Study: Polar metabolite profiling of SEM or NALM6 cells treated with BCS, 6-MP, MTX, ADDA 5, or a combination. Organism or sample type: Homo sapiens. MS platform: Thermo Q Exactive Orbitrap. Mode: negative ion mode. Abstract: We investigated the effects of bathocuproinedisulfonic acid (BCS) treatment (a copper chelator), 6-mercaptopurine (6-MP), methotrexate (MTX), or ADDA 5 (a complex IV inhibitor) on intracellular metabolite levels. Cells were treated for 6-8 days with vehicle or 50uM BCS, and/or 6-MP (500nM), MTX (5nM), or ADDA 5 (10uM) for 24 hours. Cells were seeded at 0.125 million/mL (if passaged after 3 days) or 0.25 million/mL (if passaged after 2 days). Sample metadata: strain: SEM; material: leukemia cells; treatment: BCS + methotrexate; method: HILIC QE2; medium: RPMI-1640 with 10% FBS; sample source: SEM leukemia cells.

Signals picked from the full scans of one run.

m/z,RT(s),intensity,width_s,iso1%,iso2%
438.991,113,2.6e5,13,-,-
522.921,113,2.5e5,14,-,-
485.992,113,2.5e5,18,-,-
410.001,113,2.4e5,7,-,-
916.574,113,2.4e5,12,-,-
373.991,113,2.4e5,7,-,-
261.980,113,2.1e5,10,-,-
279.233,113,2.0e5,6,-,-
305.976,113,2.0e5,6,-,-
243.036,113,1.8e5,10,-,-
243.990,113,1.8e5,10,-,-
94.995,113,1.8e5,7,-,-
283.255,113,1.8e5,7,-,-
307.970,113,1.8e5,9,-,-
279.975,113,1.6e5,7,-,-
291.003,113,1.5e5,7,-,-
243.011,113,1.4e5,4,-,-
317.991,113,1.4e5,7,-,-
259.984,114,2.1e6,11,-,-
352.971,114,1.7e6,13,-,-
227.202,114,9.8e5,13,-,-
305.019,114,9.3e5,13,-,-
334.001,114,6.9e5,11,-,-
416.947,114,3.0e5,10,-,-
277.975,114,2.6e5,9,-,-
303.016,114,2.5e5,10,-,-
792.543,114,1.7e6,32,48,-
212.003,114,9.6e5,14,-,-
151.982,114,9.5e5,10,-,-
337.013,114,9.3e5,10,24,-
185.970,114,8.3e5,31,-,-
137.942,114,6.9e5,219,-,-
225.011,114,6.4e5,12,-,-
108.004,114,5.8e5,9,-,-
135.987,114,5.5e5,12,-,-
269.248,114,5.1e5,11,-,-
482.254,114,4.9e5,12,46,-
241.218,114,4.9e5,12,-,-
239.129,114,4.8e5,7,-,-
251.096,114,4.2e5,6,-,-
105.752,114,4.0e5,13,-,-
182.029,114,3.9e5,13,-,-
236.106,114,3.7e5,10,-,-
164.019,114,3.3e5,10,-,-
248.582,114,3.0e5,12,-,-
107.992,114,3.0e5,13,-,-
154.964,114,2.9e5,10,-,-
861.618,114,2.9e5,20,-,-
890.559,114,2.6e5,7,-,-
121.001,114,2.2e5,9,-,-
380.977,114,2.0e5,9,-,-
258.977,114,1.6e5,10,-,-
408.981,116,1.3e6,12,20,-
379.027,116,1.1e6,12,-,-
420.033,116,9.7e5,10,23,-
290.990,116,8.6e5,13,-,-
455.972,116,5.3e5,16,-,-
318.998,116,5.1e5,12,-,-
261.996,116,4.3e5,10,-,-
333.035,116,2.7e5,12,-,-
295.155,116,2.4e5,12,-,-
275.020,116,2.0e5,10,-,-
333.030,116,1.9e5,7,-,-
244.017,116,1.8e5,7,-,-
247.170,116,1.6e5,12,-,-
379.032,116,1.8e6,13,-,-
124.000,116,1.5e6,16,-,-
378.813,116,7.9e5,4,-,-
230.995,116,6.8e5,9,-,-
277.181,116,6.5e5,7,-,-
844.575,116,6.4e5,25,59,-
391.024,116,6.2e5,10,-,-
226.009,116,6.1e5,12,-,-
473.074,116,4.5e5,10,-,-
332.993,116,4.2e5,10,-,-
229.987,116,4.2e5,7,-,-
150.016,116,4.2e5,16,-,-
832.987,116,4.1e5,7,-,-
223.135,116,4.0e5,6,-,-
193.161,116,3.9e5,6,-,-
306.967,116,3.8e5,10,-,-
422.768,116,3.8e5,4,-,-
278.983,116,3.6e5,10,-,-
388.061,116,3.6e5,7,-,-
195.140,116,3.5e5,14,-,-
262.988,116,3.1e5,11,-,-
828.579,116,2.8e5,38,-,-
226.033,116,2.3e5,7,-,-
410.996,116,2.1e5,16,-,-
299.260,116,2.0e5,13,-,-
325.167,116,1.9e5,7,-,-
274.003,117,1.2e6,22,12,-
423.021,117,6.7e5,13,-,-
379.206,117,4.5e5,5,-,-
426.987,117,3.3e5,9,-,-
225.928,117,2.7e5,9,-,-
349.031,117,2.7e5,10,-,-
354.102,117,1.9e5,12,-,-
199.171,117,8.3e5,16,-,-
248.080,117,7.9e5,12,-,-
